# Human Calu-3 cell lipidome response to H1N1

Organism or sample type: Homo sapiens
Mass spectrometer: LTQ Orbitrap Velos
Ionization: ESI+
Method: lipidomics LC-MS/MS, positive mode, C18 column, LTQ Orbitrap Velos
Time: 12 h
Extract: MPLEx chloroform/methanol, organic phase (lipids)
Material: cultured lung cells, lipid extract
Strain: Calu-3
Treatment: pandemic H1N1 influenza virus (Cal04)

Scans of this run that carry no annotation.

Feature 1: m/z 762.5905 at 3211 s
pk 184.0216 100.0, pk 185.0297 27.0, pk 186.0105 10.3

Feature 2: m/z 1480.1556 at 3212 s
pk 718.6629 94.8, pk 719.6371 100.0, pk 720.6127 20.5, pk 733.6825 12.5, pk 734.6322 42.3, pk 735.6652 53.0, pk 736.6609 13.9, pk 744.6792 60.7, pk 745.6541 77.0, pk 746.6434 21.5, pk 749.7042 10.6, pk 759.6965 11.3, pk 760.6612 61.6, pk 761.6527 71.4, pk 762.7092 17.4, pk 774.6091 11.8, pk 775.6818 18.2, pk 1420.1234 10.5

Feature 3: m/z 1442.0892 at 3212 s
pk 706.5956 100.0, pk 707.6874 73.1, pk 708.6891 14.0, pk 719.6412 9.5, pk 720.6715 25.4, pk 721.7051 21.6, pk 722.6729 14.9, pk 734.5948 64.2, pk 735.6240 58.2, pk 736.6913 18.2, pk 737.7475 6.5, pk 748.6829 22.8, pk 749.6080 20.8, pk 750.8509 10.2, pk 918.5151 4.8, pk 1344.8423 5.9, pk 1381.2577 5.5, pk 1382.1832 5.9

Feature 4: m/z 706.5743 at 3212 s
pk 266.2548 100.0, pk 267.1368 11.5, pk 268.2103 11.0, pk 420.3911 4.2, pk 561.6468 5.1, pk 582.5496 8.1, pk 583.5751 6.9, pk 663.5338 5.8

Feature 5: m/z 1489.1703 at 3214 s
pk 718.5582 32.8, pk 719.6509 57.9, pk 720.6022 32.3, pk 734.7095 6.2, pk 743.6283 6.3, pk 744.6254 100.0, pk 745.6036 47.1, pk 746.6696 6.9, pk 758.6423 17.2, pk 759.6821 6.7, pk 768.6177 32.9, pk 769.6239 60.2, pk 770.6261 41.2, pk 771.6990 7.1, pk 783.6135 9.2, pk 784.7450 7.4, pk 927.6935 7.5, pk 1429.2083 9.0

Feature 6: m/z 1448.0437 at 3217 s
pk 364.3168 5.2, pk 703.5877 5.2, pk 704.7500 33.9, pk 705.5299 27.1, pk 706.5319 12.1, pk 707.3423 5.1, pk 718.3801 29.4, pk 724.5900 23.0, pk 730.6926 43.1, pk 742.6960 23.3, pk 743.6566 15.5, pk 744.6725 100.0, pk 756.5574 7.2, pk 828.7004 5.4, pk 887.6848 15.6, pk 946.8531 12.7, pk 1088.0325 5.5, pk 1389.3094 14.0

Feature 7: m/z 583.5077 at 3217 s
pk 157.1908 31.7, pk 159.1194 100.0, pk 173.2109 32.2, pk 199.1998 31.1, pk 257.2269 72.8, pk 281.1879 24.7, pk 287.3489 30.3, pk 301.2998 11.5, pk 305.2542 45.5, pk 309.7989 9.8, pk 351.8402 18.8, pk 361.3672 26.6, pk 473.0657 17.4, pk 491.5568 55.4, pk 528.4087 28.8

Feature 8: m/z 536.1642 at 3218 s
pk 147.0655 5.4, pk 149.0448 63.1, pk 167.0553 12.2, pk 221.0841 14.0, pk 223.0634 11.4, pk 239.0947 5.9, pk 281.0508 87.1, pk 299.0614 100.0, pk 326.9656 7.0, pk 341.0176 10.8, pk 344.9762 24.9, pk 359.0282 15.7, pk 415.0365 52.1

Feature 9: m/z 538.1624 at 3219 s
pk 149.0446 100.0, pk 150.0436 12.5, pk 151.0412 24.8, pk 167.0551 16.7, pk 221.0840 16.8, pk 223.0651 15.2, pk 281.0506 75.5, pk 282.0508 35.0, pk 283.0477 82.9, pk 299.0611 87.0, pk 300.0618 43.8, pk 301.0585 96.0, pk 343.0147 13.6, pk 346.9731 30.1, pk 361.0257 19.5, pk 415.0341 11.8, pk 416.0367 14.7, pk 417.0337 87.2

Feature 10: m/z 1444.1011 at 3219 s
pk 346.2997 21.6, pk 421.9417 16.0, pk 453.0026 15.2, pk 521.4037 15.4, pk 530.6183 24.4, pk 576.1919 18.6, pk 704.8281 25.6, pk 748.8713 39.1, pk 967.5355 28.3, pk 985.9457 33.0, pk 1001.0651 26.3, pk 1106.3568 14.9, pk 1139.4208 15.1, pk 1174.3827 14.6, pk 1295.8323 57.8, pk 1328.1796 20.4, pk 1382.8029 24.8, pk 1425.8322 100.0

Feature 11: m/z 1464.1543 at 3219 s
pk 704.6029 32.6, pk 718.6256 64.4, pk 719.6230 83.3, pk 720.6620 15.8, pk 732.6910 10.2, pk 733.6636 11.8, pk 744.6075 69.9, pk 745.6364 100.0, pk 746.6365 20.0, pk 758.7356 8.4, pk 759.6928 21.0, pk 760.6254 45.1, pk 774.6560 8.6, pk 901.8059 5.7, pk 902.8011 6.0, pk 928.7968 8.3, pk 1404.1769 9.5, pk 1405.1121 6.5

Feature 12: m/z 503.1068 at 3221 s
pk 147.0654 6.3, pk 149.0447 100.0, pk 167.0551 15.7, pk 221.0840 21.4, pk 239.0946 6.8, pk 281.0506 52.8, pk 299.0612 58.2, pk 326.9656 11.4, pk 341.0168 9.2, pk 344.9757 39.3, pk 359.0283 14.9, pk 415.0358 28.4
